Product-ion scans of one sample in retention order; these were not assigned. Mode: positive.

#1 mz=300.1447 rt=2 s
m/e        abundance
=====================
283.113    100
282.181    82
264.293    12
240.117    10
214.000    8
201.140    14
200.150    9
168.174    17
163.072    9
139.037    11
131.019    12
112.008    8
111.083    13
103.000    14

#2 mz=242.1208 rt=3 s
m/e        abundance
=====================
225.173    83
224.182    100
207.240    6
201.960    7
200.936    26
196.082    9
186.010    16
183.158    6
181.995    67
177.874    35
164.089    8
155.091    7
138.968    7
72.088     6

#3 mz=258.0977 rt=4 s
m/e        abundance
=====================
241.153    79
240.014    99
226.270    18
216.887    33
200.001    9
197.835    9
185.040    9
180.828    22
170.214    7
168.174    26
146.098    9
107.111    15
99.024     100
74.088     13

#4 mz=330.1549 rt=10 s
m/e        abundance
=====================
313.246    24
312.235    22
311.290    7
295.284    5
284.266    9
272.313    12
258.120    8
253.995    15
207.052    100
202.203    8
187.038    17
185.999    49
164.935    6
145.058    19

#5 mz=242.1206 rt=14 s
m/e        abundance
=====================
225.276    19
224.152    100
222.760    24
200.998    17
200.047    14
199.007    35
197.875    9
183.057    13
182.178    43
136.095    4
112.977    5
112.102    6
110.080    11
101.091    4

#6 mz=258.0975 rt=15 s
m/e        abundance
=====================
241.036    100
240.111    73
234.795    9
231.278    6
216.948    8
198.058    6
197.230    10
186.001    6
180.893    8
157.866    8
153.166    7
103.106    11
98.912     39
83.984     11

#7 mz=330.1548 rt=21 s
m/e        abundance
=====================
313.178    23
312.176    17
295.275    7
289.036    5
271.925    18
266.844    9
258.268    9
244.810    5
243.253    5
207.106    100
187.181    8
185.984    33
169.150    6
124.048    10

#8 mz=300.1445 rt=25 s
m/e        abundance
=====================
283.135    100
282.214    99
272.264    22
265.150    7
256.104    7
240.193    11
215.198    7
182.000    11
168.124    17
164.988    11
163.919    12
162.110    8
139.063    10
106.063    10

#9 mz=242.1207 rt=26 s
m/e        abundance
=====================
225.203    19
224.216    91
223.157    18
207.182    11
206.175    29
201.074    18
200.195    28
196.093    17
183.009    17
182.012    100
169.906    25
157.061    11
156.121    13
109.123    14

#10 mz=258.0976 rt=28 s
m/e        abundance
=====================
241.144    100
240.201    80
239.023    29
234.948    27
223.155    13
217.040    18
215.228    14
200.242    11
198.057    18
186.100    16
184.181    16
160.159    9
117.055    16
98.893     91

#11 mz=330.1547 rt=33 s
m/e        abundance
=====================
313.075    16
312.326    18
300.160    5
284.027    4
272.101    14
270.144    5
269.152    3
268.267    4
267.206    6
258.041    8
238.082    3
207.025    100
185.941    29
169.036    4

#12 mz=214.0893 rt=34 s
m/e        abundance
=====================
197.223    100
195.971    25
185.006    7
179.001    22
161.000    15
158.107    10
154.085    37
150.144    16
143.948    4
142.080    11
138.077    7
111.017    11
99.012     8
95.982     9

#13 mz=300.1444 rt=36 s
m/e        abundance
=====================
283.169    100
282.069    56
272.113    5
265.207    5
264.179    10
247.221    10
238.244    7
223.877    5
223.270    4
190.187    8
177.087    6
168.044    8
139.940    5
97.010     6

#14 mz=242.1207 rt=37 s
m/e        abundance
=====================
225.209    28
224.096    100
207.259    5
201.096    13
199.955    36
197.244    19
182.160    51
179.124    13
168.108    15
159.026    6
154.126    6
147.892    7
125.032    4
121.051    13

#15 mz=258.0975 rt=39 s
m/e        abundance
=====================
241.153    91
240.106    84
216.954    23
216.023    8
211.975    16
200.198    9
182.954    27
176.176    8
166.086    14
160.095    11
158.018    12
156.112    14
146.052    14
98.985     100

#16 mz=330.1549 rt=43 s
m/e        abundance
=====================
313.214    24
311.958    27
310.207    10
288.781    7
272.215    18
271.040    5
270.225    11
258.134    9
256.224    10
252.089    5
239.216    7
207.049    100
186.088    50
145.053    12

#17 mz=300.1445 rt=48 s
m/e        abundance
=====================
283.029    100
282.091    88
273.215    5
272.206    9
268.275    11
254.204    7
243.181    5
217.109    6
212.123    8
210.012    8
164.908    13
148.840    6
125.099    8
93.035     5

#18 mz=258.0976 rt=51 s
m/e        abundance
=====================
241.222    100
240.271    42
235.057    9
225.165    7
223.201    19
210.171    9
198.087    16
186.189    7
185.080    9
180.184    7
168.071    12
126.053    11
111.146    6
98.947     55

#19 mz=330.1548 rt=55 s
m/e        abundance
=====================
313.081    16
312.138    20
295.227    5
284.249    11
272.186    10
270.204    4
268.211    5
257.998    5
256.203    5
251.980    4
207.034    100
206.021    5
185.967    27
144.874    5

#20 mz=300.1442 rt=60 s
m/e        abundance
=====================
282.997    93
282.236    100
255.986    14
242.117    13
240.120    21
199.958    11
193.881    12
181.190    14
168.057    22
164.939    12
143.094    20
136.101    13
135.011    21
114.943    11

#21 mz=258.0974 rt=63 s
m/e        abundance
=====================
241.156    80
240.198    100
234.937    5
223.005    6
216.921    34
216.062    19
210.178    23
198.152    16
186.019    11
173.012    18
170.044    15
158.007    7
100.894    4
98.904     74

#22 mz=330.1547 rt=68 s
m/e        abundance
=====================
313.056    18
312.221    13
311.200    10
309.774    6
287.902    5
272.090    15
256.032    4
244.941    4
206.993    100
189.212    6
187.007    6
185.991    33
145.009    4
123.995    6

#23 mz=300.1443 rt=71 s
m/e        abundance
=====================
283.102    100
282.202    74
258.212    6
255.275    8
247.106    5
240.850    13
240.140    9
236.794    4
212.175    4
168.007    5
165.073    4
159.129    4
156.898    4
114.043    4

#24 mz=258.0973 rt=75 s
m/e        abundance
=====================
241.197    100
240.178    33
239.177    5
217.019    13
214.114    6
201.059    13
197.839    7
187.112    7
166.025    6
130.018    8
123.032    8
112.951    6
98.934     61
97.964     8

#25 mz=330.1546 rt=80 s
m/e        abundance
=====================
313.170    22
312.199    9
302.289    6
295.100    5
272.130    6
270.336    4
256.173    6
232.273    4
207.067    100
187.058    6
186.074    26
169.105    4
165.154    5
96.958     4

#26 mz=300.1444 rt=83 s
m/e        abundance
=====================
283.205    100
282.189    95
258.320    18
255.215    25
243.287    9
240.144    5
237.038    19
225.207    11
212.232    5
184.104    6
154.907    7
113.958    10
104.030    5
102.036    9

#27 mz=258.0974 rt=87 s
m/e        abundance
=====================
258.095    33
241.087    100
240.159    25
216.860    17
216.207    7
198.139    7
187.194    7
174.148    5
173.102    10
167.071    8
165.045    8
151.041    11
144.012    7
98.880     42

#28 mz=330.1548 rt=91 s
m/e        abundance
=====================
314.002    5
313.087    42
312.190    18
295.175    9
289.076    6
284.180    7
272.101    18
271.009    6
266.875    5
256.235    5
253.011    6
207.028    100
185.960    35
145.056    8

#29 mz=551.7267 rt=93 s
m/e        abundance
=====================
535.297    32
534.356    47
533.277    41
495.234    32
491.811    20
488.841    51
477.246    19
453.726    100
437.386    16
391.786    18
327.120    63
293.124    16
267.078    16
239.203    37

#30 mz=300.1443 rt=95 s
m/e        abundance
=====================
283.311    100
280.201    8
272.335    10
243.279    11
241.088    12
239.737    7
223.014    10
210.032    7
202.210    10
167.932    7
126.081    8
112.984    6
100.105    10
97.070     11

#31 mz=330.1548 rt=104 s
m/e        abundance
=====================
313.081    22
312.216    20
295.183    3
272.081    19
270.314    8
267.222    3
258.208    11
255.076    4
207.080    100
198.118    5
187.085    10
186.093    25
165.073    6
145.091    5

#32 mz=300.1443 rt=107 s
m/e        abundance
=====================
283.087    100
282.083    52
269.188    9
254.234    10
240.926    23
240.143    9
201.842    10
199.017    8
168.120    14
137.988    14
137.120    6
123.006    7
116.121    6
96.975     7

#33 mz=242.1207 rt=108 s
m/e        abundance
=====================
224.122    100
214.063    11
211.054    5
199.972    26
198.248    19
182.159    71
172.102    11
170.012    15
156.056    8
153.991    15
142.093    12
128.137    14
109.075    7
96.017     13

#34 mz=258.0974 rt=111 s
m/e        abundance
=====================
241.137    100
240.104    37
230.182    10
222.251    7
217.002    7
216.154    8
214.182    11
213.017    8
212.193    6
186.015    6
127.094    6
110.120    19
109.070    10
98.952     17

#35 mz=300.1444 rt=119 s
m/e        abundance
=====================
283.197    100
282.168    61
264.108    13
259.125    11
255.236    22
254.293    27
242.045    7
239.147    9
237.185    10
224.073    14
208.110    9
205.149    9
152.036    9
114.107    13

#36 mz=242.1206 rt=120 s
m/e        abundance
=====================
225.119    90
224.120    100
206.153    40
200.042    46
197.086    21
196.152    45
183.124    13
182.080    71
180.183    19
159.082    12
144.097    13
126.028    16
124.090    18
116.989    10

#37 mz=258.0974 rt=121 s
m/e        abundance
=====================
241.975    6
241.147    100
240.167    60
223.079    21
217.013    32
201.217    4
199.103    15
185.923    8
182.092    4
180.174    9
155.079    11
128.126    8
109.082    10
98.964     52

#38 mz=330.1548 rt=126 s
m/e        abundance
=====================
313.201    33
312.060    32
284.352    6
272.241    7
270.273    7
258.147    18
255.281    6
252.972    6
238.240    6
207.052    100
206.200    6
187.108    6
185.988    26
165.070    9

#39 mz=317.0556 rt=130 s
m/e        abundance
=====================
300.039    10
298.943    79
289.034    45
284.948    10
271.969    9
270.967    100
261.049    5
257.142    4
256.135    19
255.095    4
217.173    3
202.083    3
197.085    3
141.021    4

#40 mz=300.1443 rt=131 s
m/e        abundance
=====================
283.086    100
282.119    59
272.133    10
269.026    93
258.886    6
256.076    33
255.096    18
236.984    92
223.044    22
219.008    15
200.154    14
179.102    9
167.978    14
106.035    6

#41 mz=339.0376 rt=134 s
m/e        abundance
=====================
322.229    13
321.200    83
311.177    34
309.284    7
307.065    7
304.311    7
303.260    7
293.236    10
282.137    9
281.161    100
279.251    19
275.233    7
227.172    9
123.050    7

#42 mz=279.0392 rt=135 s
m/e        abundance
=====================
260.982    100
246.959    57
242.979    20
228.954    16
215.029    83
204.969    6
201.013    58
197.008    43
182.984    44
153.026    1
149.058    2

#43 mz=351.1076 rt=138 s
m/e        abundance
=====================
334.097    27
333.287    100
332.373    40
309.175    38
308.072    30
305.157    49
301.222    28
293.073    99
278.997    34
245.134    42
211.139    46
171.949    26
145.000    32
97.087     42

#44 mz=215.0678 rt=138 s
m/e        abundance
=====================
197.105    5
185.039    2
183.078    3
164.958    11
136.976    3
118.961    100
100.999    25
96.931     10
83.039     17
71.061     6

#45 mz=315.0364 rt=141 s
m/e        abundance
=====================
300.062    7
298.201    5
297.074    53
287.206    34
286.154    1
285.119    2
284.047    4
282.951    100
269.202    2
255.119    9
254.202    6
228.058    2
219.013    6
201.186    2

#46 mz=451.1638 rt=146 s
m/e        abundance
=====================
433.092    40
432.452    1
395.027    100
394.171    3
387.104    44
377.080    2
339.048    1
331.144    4

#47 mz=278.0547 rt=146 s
m/e        abundance
=====================
261.029    100
253.232    14
246.001    63
234.776    13
229.002    54
214.057    17
200.040    69
199.037    27
196.955    16
195.837    15
183.041    60
166.052    13

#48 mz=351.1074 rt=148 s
m/e        abundance
=====================
335.000    26
333.231    70
331.946    98
316.186    19
309.053    44
305.225    44
293.096    65
257.092    40
220.248    41
219.168    48
211.134    64
210.164    100
181.110    19
179.050    37

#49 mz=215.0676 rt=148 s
m/e        abundance
=====================
197.005    3
184.993    2
182.984    4
164.981    12
137.033    3
118.951    100
100.984    25
96.917     9
83.036     18

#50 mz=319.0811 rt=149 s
m/e        abundance
=====================
302.099    100
301.084    17
300.133    7
287.036    4
283.163    13
280.112    5
276.015    9
274.139    2
262.930    6
259.130    14
237.135    3
190.861    9
143.134    4
137.087    3

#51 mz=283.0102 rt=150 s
m/e        abundance
=====================
266.254    6
265.218    16
251.260    3
241.088    9
239.212    28
229.140    7
221.167    6
195.068    19
177.991    6
177.051    77
133.053    100
131.081    3
123.098    4
89.084     67

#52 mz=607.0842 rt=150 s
m/e        abundance
=====================
590.229    2
589.243    3
452.551    1
450.691    2
444.491    1
321.121    24
315.037    62
309.121    100
306.772    1
283.013    2
277.131    18
275.119    2
255.886    1
170.066    1

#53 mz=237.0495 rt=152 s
m/e        abundance
=====================
219.098    20
218.042    2
209.243    3
204.971    100
203.937    4
181.063    5
179.177    2
172.069    3
166.099    2
163.173    6
159.176    4
140.996    3
118.951    25
103.972    38

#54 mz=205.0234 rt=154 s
m/e        abundance
=====================
188.052    100
187.113    14
186.091    2
181.957    2
173.991    2
173.088    6
172.091    12
163.029    5
161.050    4
160.108    5
148.958    12
145.027    2
108.966    2
104.089    8

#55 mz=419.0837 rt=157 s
m/e        abundance
=====================
401.149    13
387.156    5
374.917    6
359.047    6
336.982    15
332.870    7
305.047    4
293.119    3
282.873    8
275.118    5
268.983    18
255.058    15
236.944    100
127.033    5

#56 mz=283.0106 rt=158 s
m/e        abundance
=====================
266.099    6
265.124    57
251.189    6
239.139    11
223.104    21
221.138    18
219.102    6
205.145    9
201.212    14
195.245    28
185.068    8
177.150    90
151.190    17
133.097    100

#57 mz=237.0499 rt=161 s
m/e        abundance
=====================
219.245    18
205.102    100
191.090    3
181.119    4
177.002    3
175.098    3
164.142    3
163.171    26
160.124    4
139.048    3
138.046    6
128.968    3
118.864    23
104.066    6

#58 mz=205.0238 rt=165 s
m/e        abundance
=====================
188.044    100
187.044    39
177.163    10
173.079    43
171.952    3
162.981    6
160.097    9
148.978    10
139.063    6
131.111    8
130.067    3
116.158    4
104.066    10
97.042     3

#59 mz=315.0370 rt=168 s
m/e        abundance
=====================
298.140    5
297.093    26
284.165    3
282.990    100
269.254    3
258.817    5
256.266    4
255.174    18
254.185    11
232.997    4
219.039    4
187.178    3
170.077    12
169.106    3

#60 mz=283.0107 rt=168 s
m/e        abundance
=====================
266.010    45
265.047    100
255.163    39
251.139    28
250.066    18
247.274    22
241.084    60
239.185    23
229.066    24
223.190    23
213.120    20
208.161    22
177.142    58
133.039    74

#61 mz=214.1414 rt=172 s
m/e        abundance
=====================
197.111    100
196.018    27
186.099    15
183.017    10
172.085    43
171.004    23
169.819    16
169.170    11
161.014    8
155.050    7
139.162    9
136.051    7
125.941    6
113.946    5

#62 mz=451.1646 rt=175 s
m/e        abundance
=====================
433.120    29
395.094    100
394.232    3
387.183    33
339.028    1
331.173    3

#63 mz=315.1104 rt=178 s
m/e        abundance
=====================
315.115    5
298.140    2
297.160    20
287.231    4
283.069    100
269.117    4
257.197    2
256.163    22
255.141    70
187.079    6
171.093    2
154.193    2
153.104    8
135.130    3

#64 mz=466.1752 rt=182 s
m/e        abundance
=====================
451.085    2
449.147    10
403.222    2
403.078    1
393.087    100
386.817    2
368.829    2
337.024    19
313.172    1
276.753    1
239.137    1
216.102    1
192.959    1
139.111    2

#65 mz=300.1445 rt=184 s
m/e        abundance
=====================
291.094    2
283.087    100
282.259    15
265.153    2
264.198    3
259.133    4
242.207    1
241.182    5
240.073    3
236.121    2
225.085    1
212.248    2
199.008    2
168.022    7

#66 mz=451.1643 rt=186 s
m/e        abundance
=====================
433.128    58
395.075    100
387.168    67
377.074    3
339.134    2
331.149    5

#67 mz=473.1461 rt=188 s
m/e        abundance
=====================
456.373    3
455.318    16
454.407    4
437.328    5
431.755    6
429.085    4
426.205    6
417.118    13
415.004    4
410.086    25
409.107    100
373.195    22
371.284    3
333.074    4

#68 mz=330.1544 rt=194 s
m/e        abundance
=====================
313.150    26
312.178    38
298.154    100
297.167    17
288.157    7
275.150    8
272.197    16
271.077    44
270.173    32
269.256    10
207.071    65
186.075    29
175.046    7
85.075     7

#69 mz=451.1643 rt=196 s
m/e        abundance
=====================
433.065    49
394.993    100
387.092    55
377.032    2
339.079    1
331.036    4

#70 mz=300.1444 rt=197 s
m/e        abundance
=====================
283.166    100
282.193    19
272.128    4
268.119    7
265.081    3
264.081    2
259.050    4
256.120    3
254.200    8
241.003    9
237.013    3
197.101    3
168.056    3
98.973     5

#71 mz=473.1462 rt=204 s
m/e        abundance
=====================
456.229    5
455.240    32
454.279    9
441.415    5
438.217    4
437.276    13
417.167    13
415.171    5
413.833    7
410.164    12
409.111    100
388.228    4
371.110    6
309.314    5

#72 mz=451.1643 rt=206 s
m/e        abundance
=====================
433.132    49
395.070    100
387.156    56
377.059    2
339.076    1
331.141    4

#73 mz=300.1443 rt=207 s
m/e        abundance
=====================
283.118    100
282.260    53
268.325    10
241.020    11
239.957    5
237.256    8
222.804    9
206.175    5
169.964    5
169.074    7
168.107    10
164.901    6
97.041     3
86.066     33

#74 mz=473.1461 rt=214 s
m/e        abundance
=====================
456.298    5
455.188    59
437.295    20
417.124    20
415.424    5
412.390    6
410.292    14
409.231    100
397.200    5
388.193    4
371.139    5
357.155    6
353.153    5
267.051    7

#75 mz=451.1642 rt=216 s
m/e        abundance
=====================
433.120    50
395.998    1
395.084    100
387.163    55
377.115    2
339.056    2
331.143    5

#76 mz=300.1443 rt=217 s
m/e        abundance
=====================
286.786    5
283.155    100
282.276    54
278.100    8
269.024    7
268.317    7
265.238    8
264.074    6
241.071    6
191.848    7
169.170    9
160.022    6
114.038    7
110.042    6

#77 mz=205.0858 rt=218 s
m/e        abundance
=====================
187.149    4
187.112    7
187.075    4
177.129    3
165.044    4
164.040    100
163.112    4
163.077    4
163.034    6
159.081    3
149.132    5
135.117    3
121.101    5
104.070    3

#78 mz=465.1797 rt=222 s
m/e        abundance
=====================
447.219    5
446.302    1
433.058    100
429.310    1
409.022    62
387.072    66
377.022    3
369.173    1
331.052    4

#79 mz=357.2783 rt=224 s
m/e        abundance
=====================
339.259    100
321.240    41
275.207    65
261.170    64
247.144    62
243.186    57
235.128    45
229.150    38
221.137    87
215.132    49
203.135    24
189.188    27
161.144    25
135.043    25

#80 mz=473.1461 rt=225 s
m/e        abundance
=====================
455.262    76
454.535    14
437.317    70
431.864    8
428.759    8
417.075    28
413.448    15
410.064    23
409.114    100
385.222    7
375.089    8
371.175    8
353.153    11
341.252    6

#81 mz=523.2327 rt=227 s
m/e        abundance
=====================
514.113    5
505.422    18
504.769    8
491.271    4
490.357    3
480.173    5
479.053    6
465.170    100
464.236    9
462.992    9
438.295    6
435.130    4
424.841    5
111.098    3

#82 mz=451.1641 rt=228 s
m/e        abundance
=====================
433.084    50
395.058    100
387.162    51
386.239    2
377.065    2
339.069    1
331.136    4

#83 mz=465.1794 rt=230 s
m/e        abundance
=====================
447.214    2
433.051    100
409.008    44
387.075    65
376.978    3
331.068    5

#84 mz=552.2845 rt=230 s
m/e        abundance
=====================
489.771    23
471.761    100
465.179    15
436.877    4
433.154    10
409.121    4
391.794    66
391.198    4
387.191    6
383.875    4
263.207    3
240.197    4
197.802    3
102.127    5

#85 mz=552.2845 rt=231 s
m/e        abundance
=====================
535.424    7
534.306    23
533.357    12
517.405    3
516.389    4
504.610    3
496.375    3
494.034    3
465.153    100
464.366    4
454.098    9
409.138    4
364.290    4
327.316    7

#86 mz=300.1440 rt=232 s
m/e        abundance
=====================
300.140    46
290.982    2
283.999    3
283.159    100
281.998    14
265.328    4
258.246    2
242.148    2
241.136    3
240.141    6
223.126    2
198.926    2
180.982    2
168.122    2

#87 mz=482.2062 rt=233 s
m/e        abundance
=====================
403.242    8
402.832    42
387.380    8
378.458    10
373.053    10
340.257    20
339.251    100
331.130    12
240.262    8
168.885    9
164.930    12
154.928    8
99.070     8
91.130     8

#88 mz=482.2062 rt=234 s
m/e        abundance
=====================
465.193    100
464.128    13
451.264    3
447.217    2
446.276    2
427.239    1
426.111    1
424.210    1
422.203    1
419.209    9
409.156    2
401.311    5
339.304    4
183.081    1

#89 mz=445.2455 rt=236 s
m/e        abundance
=====================
445.249    100
427.320    87
412.222    11
409.309    49
402.832    10
399.326    19
385.310    23
364.835    23
359.028    13
343.134    21
300.145    26
284.871    37
145.104    20
142.092    10

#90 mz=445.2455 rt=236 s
m/e        abundance
=====================
437.057    5
429.124    37
428.282    7
427.278    100
417.296    4
409.232    27
399.365    11
391.373    8
389.075    4
385.321    6
371.222    4
285.042    8
271.096    5
197.109    6

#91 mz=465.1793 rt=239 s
m/e        abundance
=====================
433.145    100
409.103    41
387.192    65
377.097    3
369.179    1
331.164    5

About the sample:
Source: Homo sapiens
Acquired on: LTQ Velos ETD
Method: LC-MS/MS lipidomics positive mode
Material: blood plasma
Clinical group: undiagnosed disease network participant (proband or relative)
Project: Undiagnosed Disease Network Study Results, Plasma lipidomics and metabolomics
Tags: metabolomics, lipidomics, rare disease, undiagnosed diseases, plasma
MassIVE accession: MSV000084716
